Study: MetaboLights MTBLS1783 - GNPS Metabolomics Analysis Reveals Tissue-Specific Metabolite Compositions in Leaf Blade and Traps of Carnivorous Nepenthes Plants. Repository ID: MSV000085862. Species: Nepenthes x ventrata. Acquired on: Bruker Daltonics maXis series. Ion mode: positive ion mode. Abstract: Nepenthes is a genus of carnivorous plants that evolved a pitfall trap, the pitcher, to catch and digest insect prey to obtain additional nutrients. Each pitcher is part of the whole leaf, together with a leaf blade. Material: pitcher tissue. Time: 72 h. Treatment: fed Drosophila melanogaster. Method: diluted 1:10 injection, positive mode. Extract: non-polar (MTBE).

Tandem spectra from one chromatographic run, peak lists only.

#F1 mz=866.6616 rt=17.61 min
[87.0985, 87] / [165.0901, 61] / [240.9644, 112] / [263.1659, 74] / [332.1705, 76] / [343.0283, 59] / [376.9414, 80] / [506.3323, 66] / [511.1236, 42] / [526.3608, 55] / [555.8367, 53] / [849.6198, 46] / [866.6673, 1000]

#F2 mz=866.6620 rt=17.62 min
[69.0676, 43] / [89.0587, 47] / [90.9785, 59] / [109.0986, 53] / [151.1464, 59] / [201.1611, 65] / [240.9621, 47] / [483.0100, 33] / [500.3410, 33] / [515.8473, 45] / [534.1243, 49] / [547.1054, 41] / [547.8135, 34] / [550.1344, 34] / [704.6313, 31] / [713.4973, 63] / [799.4855, 42] / [866.6726, 1000]

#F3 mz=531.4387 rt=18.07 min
[99.1205, 44] / [111.0425, 68] / [112.1188, 60] / [125.0916, 53] / [145.0315, 102] / [146.0312, 54] / [149.0679, 49] / [151.0974, 42] / [177.0533, 1000] / [178.0579, 73] / [195.0641, 621] / [217.1639, 53] / [286.1521, 76] / [345.2070, 47]

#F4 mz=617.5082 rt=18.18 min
[59.0665, 59] / [81.0699, 42] / [85.0998, 72] / [95.0839, 44] / [109.1027, 66] / [117.0884, 50] / [123.1166, 63] / [131.0874, 60] / [158.0731, 54] / [208.9503, 38] / [339.2950, 39] / [340.2878, 45] / [341.2909, 39] / [345.9734, 44] / [455.3410, 36] / [478.9038, 47] / [487.3195, 77] / [617.5117, 1000]

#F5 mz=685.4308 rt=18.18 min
[59.0615, 180] / [73.0474, 169] / [147.0660, 193] / [149.0449, 109] / [179.9189, 95] / [223.0731, 98] / [226.9478, 125] / [314.0172, 163] / [341.0190, 172] / [345.1370, 101] / [358.0693, 174] / [359.0181, 128] / [400.9868, 104] / [429.0834, 207] / [433.8685, 95] / [476.0022, 109] / [683.3538, 101] / [685.4351, 1000]

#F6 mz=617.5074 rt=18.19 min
[59.0594, 28] / [82.9472, 42] / [95.0833, 32] / [225.1145, 29] / [226.9464, 29] / [263.2362, 41] / [288.9900, 22] / [313.2746, 41] / [339.2831, 30] / [402.8459, 27] / [488.8241, 26] / [599.4127, 43] / [617.5121, 1000]

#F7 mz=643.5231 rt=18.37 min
[87.0435, 87] / [90.9908, 105] / [95.0846, 58] / [331.9818, 76] / [355.1540, 43] / [410.8578, 45] / [439.0517, 51] / [441.1053, 45] / [604.5386, 51] / [614.4418, 54] / [641.3593, 54] / [643.5218, 1000]

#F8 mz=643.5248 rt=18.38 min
[60.0445, 78] / [71.0859, 135] / [83.0840, 73] / [95.0855, 76] / [123.1178, 113] / [134.1030, 76] / [151.1435, 65] / [161.9215, 57] / [202.1028, 71] / [223.9531, 46] / [228.1323, 48] / [284.2581, 81] / [338.2767, 51] / [340.3560, 42] / [361.2376, 97] / [440.1318, 57] / [625.4825, 44] / [643.5264, 1000]

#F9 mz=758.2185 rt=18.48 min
[73.0461, 323] / [147.0658, 523] / [149.0448, 400] / [207.0311, 254] / [221.0856, 252] / [222.0875, 245] / [239.0925, 281] / [281.0492, 1000] / [282.0507, 272] / [299.0584, 454] / [326.9673, 263] / [341.0184, 429] / [344.9723, 243] / [355.0712, 418] / [359.0244, 330] / [415.0369, 294] / [503.1052, 240] / [758.2228, 371]

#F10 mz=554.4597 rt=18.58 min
[59.0616, 73] / [73.0292, 101] / [85.0762, 57] / [97.1008, 89] / [106.9660, 65] / [134.0892, 85] / [163.1473, 105] / [172.1002, 73] / [174.9313, 51] / [182.9605, 57] / [225.0746, 51] / [239.7643, 55] / [331.2684, 87] / [513.8484, 51] / [535.3460, 59] / [538.5379, 97] / [539.4159, 73] / [554.4638, 1000]

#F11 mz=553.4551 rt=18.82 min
[59.0605, 89] / [84.0794, 71] / [104.9962, 107] / [157.0883, 83] / [227.1738, 94] / [253.1959, 94] / [281.2473, 87] / [287.2762, 76] / [332.9206, 47] / [411.1024, 56] / [481.9825, 74] / [510.9685, 62] / [551.4202, 76] / [551.4574, 65] / [553.4579, 1000]

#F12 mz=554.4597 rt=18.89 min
[45.0322, 700] / [127.1136, 600] / [149.1491, 533] / [200.9500, 633] / [352.9436, 483] / [353.1513, 417] / [359.8031, 800] / [371.3419, 517] / [381.8639, 333] / [402.8394, 816] / [415.1214, 617] / [424.1818, 650] / [537.4968, 367] / [539.4121, 400] / [554.4666, 1000]

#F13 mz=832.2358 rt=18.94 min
[73.0490, 221] / [147.0671, 221] / [149.0467, 150] / [165.0766, 174] / [208.0304, 137] / [221.0844, 446] / [225.0420, 121] / [239.0951, 205] / [281.0518, 329] / [341.0156, 139] / [342.0206, 137] / [355.0693, 1000] / [356.0675, 135] / [357.0676, 313] / [360.0298, 203] / [400.9884, 170] / [415.0335, 260] / [832.2430, 161]

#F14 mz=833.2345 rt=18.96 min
[73.0457, 180] / [147.0652, 481] / [150.0477, 154] / [207.0312, 434] / [221.0845, 459] / [222.0814, 160] / [223.0808, 253] / [239.0937, 432] / [240.0953, 156] / [281.0495, 537] / [285.0099, 248] / [299.0613, 277] / [341.0194, 362] / [355.0687, 1000] / [356.0696, 273] / [359.0291, 172] / [415.0325, 168] / [417.0287, 186]

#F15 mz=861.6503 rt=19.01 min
[71.0867, 63] / [111.1169, 73] / [215.0619, 69] / [228.1443, 86] / [240.9690, 84] / [245.1516, 73] / [279.2273, 44] / [302.8980, 59] / [367.1729, 56] / [380.9381, 111] / [399.3957, 61] / [405.2661, 48] / [465.2837, 113] / [593.4792, 73] / [603.4317, 79] / [677.4026, 61] / [692.3240, 75] / [861.6613, 1000]

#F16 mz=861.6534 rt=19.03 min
[90.9772, 93] / [107.0845, 85] / [123.1140, 93] / [128.1135, 93] / [149.0172, 110] / [227.9545, 75] / [234.8962, 90] / [313.0744, 73] / [397.2331, 122] / [399.3915, 90] / [407.2784, 105] / [465.2739, 180] / [602.1127, 55] / [677.6037, 90] / [861.6557, 1000]

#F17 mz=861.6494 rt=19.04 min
[81.0320, 80] / [87.0432, 83] / [107.9650, 113] / [158.9658, 92] / [223.1289, 80] / [226.9477, 106] / [398.3699, 54] / [449.1349, 95] / [465.2896, 87] / [559.0099, 47] / [559.9988, 52] / [861.6567, 1000]

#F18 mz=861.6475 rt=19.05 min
[60.0658, 631] / [127.0394, 1000] / [132.9852, 491] / [195.1682, 526] / [197.0731, 614] / [206.1077, 421] / [230.9373, 491] / [380.9701, 421] / [388.6852, 754] / [393.8220, 526] / [397.3882, 474] / [398.3904, 544] / [406.2321, 596] / [425.8941, 526] / [465.2777, 421] / [656.1529, 439] / [779.0770, 491] / [796.5698, 544]

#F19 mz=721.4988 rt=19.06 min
[59.0604, 1000] / [59.0812, 87] / [60.0620, 74] / [158.9615, 70] / [215.1432, 74] / [226.9528, 105] / [230.9352, 60] / [243.9397, 64] / [389.0871, 62] / [481.7158, 58] / [495.2679, 52] / [511.0669, 47] / [540.9100, 72] / [719.3923, 52]

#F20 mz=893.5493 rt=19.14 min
[59.0594, 46] / [200.9517, 59] / [216.9237, 58] / [509.8821, 46] / [539.2410, 1000] / [540.2446, 297] / [541.2454, 54] / [576.1223, 41] / [614.2574, 42] / [615.2573, 168] / [616.2588, 111]

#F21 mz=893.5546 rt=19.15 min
[533.9432, 44] / [538.2346, 49] / [539.2433, 1000] / [540.2436, 303] / [541.2476, 63] / [614.2563, 86] / [615.2595, 115] / [893.5531, 182]

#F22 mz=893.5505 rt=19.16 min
[538.2260, 53] / [539.2421, 1000] / [539.2952, 77] / [540.2415, 335] / [614.2458, 70] / [615.2574, 186] / [616.2667, 96] / [893.5546, 170]

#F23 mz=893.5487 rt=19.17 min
[539.2414, 1000] / [540.2426, 377] / [541.2473, 65] / [542.2245, 121] / [554.2031, 46] / [583.2255, 56] / [614.2618, 47] / [615.2589, 104] / [616.2614, 83] / [893.5516, 146]

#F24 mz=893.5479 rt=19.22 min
[539.2393, 1000] / [540.2462, 288] / [541.2477, 62] / [615.2505, 82] / [616.2631, 47] / [893.5541, 140]

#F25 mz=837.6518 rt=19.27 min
[152.1486, 70] / [343.1204, 109] / [344.9041, 67] / [350.9549, 103] / [355.1809, 65] / [399.3896, 98] / [419.0340, 88] / [431.0872, 67] / [441.2868, 54] / [442.2858, 137] / [558.2043, 65] / [633.1576, 72] / [636.8917, 75] / [837.6584, 1000]

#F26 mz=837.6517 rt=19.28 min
[81.0697, 90] / [139.1501, 81] / [177.0545, 83] / [183.1758, 85] / [217.1084, 99] / [226.9517, 76] / [232.9355, 46] / [430.9116, 65] / [441.2743, 92] / [515.2430, 81] / [686.8776, 85] / [702.8613, 62] / [791.0480, 53] / [837.6600, 1000]

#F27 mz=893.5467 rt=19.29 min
[538.2314, 50] / [539.2435, 1000] / [540.2437, 215] / [541.2448, 101] / [614.2414, 41] / [615.2642, 53] / [616.2615, 41] / [893.5553, 156]

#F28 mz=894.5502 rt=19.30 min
[80.9464, 45] / [218.9132, 42] / [538.2390, 64] / [538.6890, 45] / [539.2410, 1000] / [539.3539, 45] / [540.2415, 427] / [540.3502, 46] / [615.2570, 157] / [616.2551, 145] / [753.4263, 42]

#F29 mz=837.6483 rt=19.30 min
[151.0426, 84] / [227.1971, 52] / [243.8463, 52] / [346.9745, 52] / [358.0636, 86] / [409.2011, 49] / [441.2846, 170] / [443.2953, 84] / [444.9929, 62] / [532.9021, 67] / [535.0662, 64] / [683.4193, 81] / [741.6359, 67] / [777.6420, 67] / [804.6190, 71] / [812.6658, 89] / [835.6865, 67] / [837.6599, 1000]

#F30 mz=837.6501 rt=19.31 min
[226.9479, 108] / [227.9598, 83] / [366.1273, 79] / [396.9242, 54] / [432.0828, 68] / [441.2812, 149] / [470.2192, 42] / [539.2706, 62] / [570.4509, 56] / [614.1783, 52] / [666.3392, 64] / [733.6096, 42] / [837.6584, 1000]

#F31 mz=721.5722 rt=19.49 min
[59.0603, 1000] / [90.9750, 42] / [95.0817, 56] / [107.0871, 75] / [145.0232, 42] / [216.9140, 47] / [226.9416, 51] / [390.9604, 44] / [397.2763, 297] / [397.3112, 54] / [398.0947, 87] / [398.2776, 92] / [453.2857, 53] / [488.9565, 44] / [495.2681, 44] / [721.5823, 501]

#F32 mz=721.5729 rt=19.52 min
[59.0608, 1000] / [71.0882, 111] / [177.1243, 61] / [179.1029, 107] / [190.9181, 51] / [212.0345, 55] / [218.9102, 115] / [232.9884, 53] / [315.1873, 59] / [347.2839, 69] / [397.2713, 231] / [398.2791, 113] / [495.2468, 57] / [557.0194, 77] / [663.0699, 59] / [684.7384, 77] / [701.5759, 57] / [721.5745, 415]

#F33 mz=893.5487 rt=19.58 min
[198.0827, 107] / [226.9567, 112] / [227.1969, 93] / [528.9324, 62] / [539.2426, 1000] / [540.2412, 343] / [541.2496, 142] / [570.2563, 62] / [572.2650, 85] / [584.2366, 80] / [597.2592, 95] / [614.2352, 122] / [615.2528, 132] / [617.2654, 75] / [763.0928, 65] / [891.6712, 65] / [891.7047, 73] / [893.5416, 182]

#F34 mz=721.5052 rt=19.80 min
[59.0612, 1000] / [80.9493, 115] / [82.0718, 98] / [226.9498, 91] / [230.9379, 72] / [252.9785, 57] / [264.9252, 59] / [321.2046, 67] / [338.9543, 89] / [398.2900, 89] / [452.9470, 54] / [458.9323, 67] / [467.9316, 67] / [517.8122, 100] / [653.2651, 65] / [719.5038, 54] / [719.5511, 67] / [719.6089, 61]

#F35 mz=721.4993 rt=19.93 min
[47.0596, 67] / [59.0596, 1000] / [60.0634, 94] / [102.0892, 77] / [109.0978, 73] / [120.9665, 65] / [158.9632, 73] / [172.9761, 77] / [186.9897, 62] / [374.9077, 63] / [390.9502, 63] / [453.0823, 60] / [567.8557, 65] / [591.8989, 69] / [609.8630, 69] / [614.2230, 73] / [699.9325, 73] / [721.5074, 121]

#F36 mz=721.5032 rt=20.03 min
[59.0603, 1000] / [90.9758, 148] / [123.1187, 114] / [139.1162, 132] / [147.0031, 116] / [153.0667, 114] / [188.0340, 140] / [213.1171, 98] / [264.9267, 77] / [277.1058, 82] / [283.1126, 103] / [353.9044, 90] / [431.2975, 95] / [440.2094, 93] / [520.9525, 90] / [522.2648, 90] / [551.3165, 106] / [587.8632, 90]

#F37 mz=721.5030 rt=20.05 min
[59.0271, 192] / [59.0605, 1000] / [60.0626, 161] / [131.0665, 103] / [158.9653, 205] / [186.9982, 111] / [227.2141, 76] / [247.9204, 79] / [261.1076, 87] / [281.1886, 134] / [349.1408, 95] / [381.1512, 111] / [397.2705, 155] / [434.8899, 124] / [458.9444, 111] / [495.2565, 82] / [496.2684, 79] / [597.0334, 76]

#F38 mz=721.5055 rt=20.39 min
[59.0606, 1000] / [59.0705, 137] / [133.0978, 60] / [171.1373, 53] / [174.9960, 65] / [183.1028, 56] / [189.0476, 56] / [218.9248, 67] / [230.9322, 58] / [240.9649, 118] / [327.0020, 62] / [397.2739, 70] / [431.1498, 63] / [483.2105, 60] / [495.2608, 55] / [678.0682, 58] / [717.9953, 51] / [721.5093, 58]

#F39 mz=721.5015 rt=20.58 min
[59.0600, 1000] / [124.9423, 88] / [133.0865, 130] / [158.9599, 147] / [200.9541, 81] / [214.9682, 59] / [226.9496, 64] / [300.8968, 91] / [361.1440, 93] / [387.1300, 61] / [397.2949, 54] / [471.0341, 108] / [471.8773, 128] / [524.9430, 69] / [586.7247, 76] / [654.7416, 86] / [718.5663, 66]

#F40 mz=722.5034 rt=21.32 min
[59.0604, 1000] / [81.0964, 117] / [109.0643, 91] / [133.0839, 91] / [138.1350, 113] / [153.0919, 243] / [163.1457, 86] / [165.0892, 91] / [179.1076, 122] / [187.1092, 108] / [191.1044, 117] / [191.1753, 89] / [205.1243, 80] / [216.9172, 86] / [226.9503, 128] / [307.0894, 77] / [532.9452, 104] / [722.4988, 84]

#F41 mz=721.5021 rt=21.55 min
[58.9473, 99] / [59.0594, 1000] / [59.0790, 163] / [95.0850, 92] / [133.0845, 71] / [175.0319, 74] / [186.9965, 110] / [256.9504, 79] / [288.1570, 61] / [366.3742, 105] / [383.1821, 69] / [383.2222, 87] / [397.2766, 92] / [437.1817, 61] / [437.9428, 69] / [443.8805, 87] / [496.2990, 84] / [578.0045, 77]

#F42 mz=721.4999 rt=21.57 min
[45.0358, 112] / [59.0613, 1000] / [109.0667, 95] / [158.9629, 80] / [177.0104, 48] / [191.1205, 100] / [226.9502, 45] / [261.2162, 54] / [279.1127, 73] / [294.9427, 46] / [331.2624, 45] / [355.2302, 61] / [421.9489, 52] / [461.2530, 120] / [552.3304, 55] / [607.3914, 50] / [719.4531, 91] / [721.4987, 132]

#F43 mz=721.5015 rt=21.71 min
[59.0604, 1000] / [60.0566, 106] / [95.0543, 82] / [104.0070, 95] / [165.0484, 84] / [226.9496, 135] / [227.1976, 102] / [253.9421, 84] / [263.9360, 102] / [325.1636, 69] / [326.8983, 98] / [343.1140, 122] / [454.3910, 62] / [471.8733, 67] / [533.9640, 89] / [583.8696, 62] / [588.1160, 71] / [721.4916, 62]

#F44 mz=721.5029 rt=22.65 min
[59.0353, 93] / [59.0609, 1000] / [60.0633, 82] / [104.9913, 63] / [107.9655, 63] / [131.0655, 52] / [216.9236, 122] / [227.2009, 111] / [401.1660, 73] / [412.1865, 88] / [446.8585, 57] / [531.4016, 50] / [547.0526, 75] / [596.2753, 63] / [669.6896, 68] / [673.8516, 61] / [719.3616, 50] / [721.5067, 161]

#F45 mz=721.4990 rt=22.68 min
[59.0604, 1000] / [133.0855, 87] / [139.0763, 41] / [177.0873, 106] / [187.9238, 124] / [200.9523, 61] / [240.9700, 63] / [329.1652, 67] / [332.8578, 89] / [382.9346, 41] / [397.0552, 69] / [409.2949, 73] / [422.9067, 53] / [495.2553, 63] / [533.2241, 47] / [704.2908, 59]

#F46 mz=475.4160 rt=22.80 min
[57.0722, 82] / [59.0593, 79] / [69.0676, 72] / [95.0826, 96] / [107.0482, 1000] / [108.0509, 70] / [135.0607, 77] / [143.0704, 77] / [149.0594, 463] / [151.0623, 79] / [163.1114, 213] / [177.1170, 86] / [221.1383, 150] / [331.1099, 77] / [397.2114, 84] / [417.3409, 72] / [419.3512, 65] / [457.2563, 79]

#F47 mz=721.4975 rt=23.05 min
[58.9258, 65] / [59.0606, 1000] / [60.0633, 81] / [87.0475, 58] / [90.9751, 71] / [181.0801, 63] / [226.9530, 56] / [246.9090, 56] / [251.0037, 70] / [254.9370, 50] / [372.9923, 50] / [419.2865, 56] / [459.1008, 70] / [491.9307, 53] / [505.3136, 51] / [587.3873, 51] / [673.9241, 46] / [719.3270, 65]

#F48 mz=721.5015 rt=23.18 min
[58.9205, 115] / [59.0603, 1000] / [66.0157, 110] / [109.0650, 81] / [149.0202, 88] / [171.0355, 98] / [189.0880, 88] / [226.9531, 93] / [293.2371, 91] / [349.1601, 129] / [377.2744, 86] / [391.0841, 74] / [398.2672, 100] / [439.2027, 100] / [447.2343, 86] / [557.3109, 79] / [599.4012, 84] / [719.5558, 91]

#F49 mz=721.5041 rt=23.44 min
[59.0600, 1000] / [104.9916, 54] / [109.1007, 105] / [151.1043, 103] / [153.0283, 47] / [159.9655, 45] / [180.9620, 67] / [217.1624, 97] / [225.0143, 47] / [230.0843, 47] / [230.9193, 67] / [238.9981, 50] / [311.1610, 50] / [367.1031, 52] / [391.8465, 69] / [561.4964, 49] / [569.8109, 71] / [721.5101, 93]

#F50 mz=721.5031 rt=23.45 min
[59.0596, 1000] / [87.0404, 94] / [125.0581, 68] / [155.0708, 105] / [165.0901, 73] / [282.8611, 97] / [288.2148, 60] / [397.2656, 102] / [410.0333, 52] / [438.6901, 87] / [448.9086, 76] / [451.8849, 102] / [535.3635, 55] / [660.0756, 66] / [665.8934, 87] / [705.6241, 63] / [721.5121, 60]

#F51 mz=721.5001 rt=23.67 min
[59.0601, 1000] / [60.0619, 112] / [141.1050, 101] / [173.9831, 87] / [230.9389, 128] / [240.9753, 123] / [347.2914, 98] / [348.9901, 85] / [355.9368, 96] / [390.0017, 74] / [394.7791, 82] / [401.1737, 74] / [484.3793, 74] / [551.3329, 98] / [578.0584, 98] / [586.0927, 76] / [598.1689, 74] / [721.5032, 101]

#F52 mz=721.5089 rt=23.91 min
[59.0602, 1000] / [74.1058, 107] / [133.1076, 87] / [155.0727, 70] / [211.2343, 70] / [226.9512, 81] / [230.9327, 70] / [240.9694, 111] / [254.9445, 48] / [254.9782, 78] / [267.9214, 78] / [420.9085, 59] / [448.9158, 59] / [518.7988, 78] / [538.9824, 52] / [577.3868, 68] / [658.8755, 52] / [719.5002, 61]

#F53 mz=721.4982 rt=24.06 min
[59.0606, 1000] / [90.9770, 142] / [95.0880, 69] / [125.0926, 90] / [158.9647, 120] / [161.1263, 69] / [187.1518, 83] / [223.2057, 54] / [227.1993, 93] / [230.9339, 58] / [244.9487, 60] / [381.2080, 63] / [414.1974, 53] / [458.1396, 72] / [493.1979, 49] / [575.4622, 49] / [580.7441, 62] / [721.5000, 111]

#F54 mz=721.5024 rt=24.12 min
[59.0603, 1000] / [220.1383, 187] / [225.1219, 96] / [230.9349, 174] / [240.9613, 135] / [241.1954, 99] / [254.9801, 73] / [342.1390, 127] / [391.9566, 104] / [423.1822, 88] / [426.3092, 104] / [426.9616, 68] / [512.9127, 78] / [516.9048, 78] / [587.1057, 83] / [654.3050, 138] / [682.7936, 94] / [721.5128, 164]

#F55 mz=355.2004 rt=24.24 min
[59.0606, 47] / [69.0716, 75] / [70.0643, 46] / [86.0959, 1000] / [91.0538, 952] / [92.0558, 82] / [99.0435, 44] / [112.0791, 49] / [178.0882, 47] / [190.1051, 45] / [247.1442, 89] / [263.1407, 178] / [279.1580, 48] / [355.2026, 290]

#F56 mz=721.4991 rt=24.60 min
[59.0601, 1000] / [60.0640, 54] / [141.0901, 108] / [158.9620, 52] / [208.0260, 61] / [227.2063, 58] / [240.9685, 95] / [274.8840, 61] / [328.0292, 56] / [367.9159, 93] / [369.1551, 67] / [391.1475, 98] / [397.2788, 65] / [434.8969, 59] / [459.9480, 50] / [526.9708, 50] / [553.5332, 82] / [719.3334, 54]

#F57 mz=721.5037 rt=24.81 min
[59.0607, 1000] / [173.0049, 142] / [214.9679, 104] / [226.9467, 112] / [230.8558, 91] / [230.9319, 81] / [300.8108, 74] / [329.2459, 81] / [358.9873, 76] / [377.0222, 74] / [379.9221, 91] / [381.9156, 112] / [391.2813, 81] / [418.9691, 91] / [420.8876, 89] / [447.9023, 94] / [448.9256, 89] / [497.0688, 102]

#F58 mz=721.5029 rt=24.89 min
[59.0606, 1000] / [60.0599, 99] / [104.9947, 151] / [111.0720, 86] / [158.9636, 153] / [189.0944, 75] / [226.9502, 108] / [244.1059, 52] / [265.0175, 114] / [311.9795, 56] / [376.9459, 71] / [421.1004, 84] / [448.8919, 60] / [551.3299, 65] / [583.9622, 80] / [605.2960, 56] / [614.2827, 60] / [721.5045, 97]

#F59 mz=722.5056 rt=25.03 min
[59.0599, 1000] / [90.9743, 69] / [140.9559, 50] / [153.0535, 116] / [158.9610, 91] / [172.9817, 65] / [200.9539, 69] / [226.9518, 75] / [242.2868, 62] / [254.9841, 46] / [351.0977, 65] / [362.9245, 48] / [430.9114, 60] / [488.8684, 48] / [495.2713, 46] / [644.3560, 58] / [665.4416, 46] / [682.8123, 60]

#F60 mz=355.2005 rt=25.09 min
[82.9421, 47] / [85.8700, 53] / [86.0959, 798] / [91.0534, 1000] / [92.0565, 167] / [93.0594, 54] / [122.0641, 48] / [248.1470, 48] / [263.1397, 115] / [264.1451, 49] / [355.2008, 196]

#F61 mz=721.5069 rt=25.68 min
[59.0604, 1000] / [104.9920, 72] / [135.0026, 94] / [172.9836, 147] / [240.9621, 94] / [241.9743, 81] / [246.0235, 72] / [268.9585, 117] / [276.8763, 72] / [291.9848, 69] / [334.8508, 122] / [444.9296, 72] / [445.0655, 100] / [502.8871, 106] / [581.3027, 78] / [654.9674, 97] / [664.0231, 81] / [721.5073, 81]

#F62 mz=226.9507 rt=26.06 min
[45.0315, 79] / [45.0546, 93] / [59.0490, 71] / [90.9754, 1000] / [91.0537, 567] / [96.0858, 93] / [109.1040, 111] / [113.0600, 103] / [113.0935, 54] / [120.0797, 93] / [121.0883, 120] / [123.0787, 147] / [126.1443, 81] / [158.9632, 66] / [167.1050, 69] / [184.1158, 57] / [209.9008, 49]

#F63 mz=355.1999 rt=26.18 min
[84.0782, 44] / [86.0962, 1000] / [91.0538, 565] / [92.0599, 54] / [160.0737, 41] / [178.0843, 60] / [263.1374, 158] / [355.2029, 100]

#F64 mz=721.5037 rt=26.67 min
[59.0608, 1000] / [158.9642, 73] / [172.1436, 121] / [214.9666, 73] / [215.9731, 91] / [226.9527, 224] / [240.9646, 101] / [241.9737, 136] / [243.9436, 86] / [254.9747, 144] / [311.9547, 81] / [382.9430, 71] / [420.1690, 81] / [443.9095, 73] / [472.8992, 93] / [487.8064, 126] / [565.2896, 91] / [628.8248, 98]

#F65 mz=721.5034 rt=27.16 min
[59.0605, 1000] / [65.9187, 101] / [158.9615, 136] / [186.9942, 93] / [226.9502, 148] / [227.1990, 63] / [240.9667, 70] / [301.9775, 65] / [314.9746, 116] / [334.8955, 63] / [366.1747, 63] / [378.0051, 50] / [382.0692, 98] / [447.9037, 141] / [496.2621, 55] / [520.8045, 63] / [585.8836, 73] / [721.5101, 68]

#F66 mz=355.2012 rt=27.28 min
[59.0706, 60] / [64.9788, 56] / [77.0044, 46] / [81.0693, 44] / [86.0964, 1000] / [87.0981, 46] / [91.0537, 903] / [113.0590, 42] / [145.0882, 45] / [160.0756, 49] / [178.0819, 55] / [247.1453, 59] / [248.1472, 46] / [263.1409, 144] / [355.2011, 261]

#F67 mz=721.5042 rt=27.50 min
[59.0601, 1000] / [71.0813, 73] / [90.9754, 115] / [105.0287, 69] / [215.9692, 73] / [216.9213, 158] / [226.9516, 148] / [230.0039, 91] / [275.1153, 79] / [309.1145, 89] / [329.2455, 59] / [394.1706, 77] / [411.9737, 61] / [434.8947, 61] / [449.2112, 75] / [480.7944, 63] / [719.5245, 79] / [721.5012, 85]
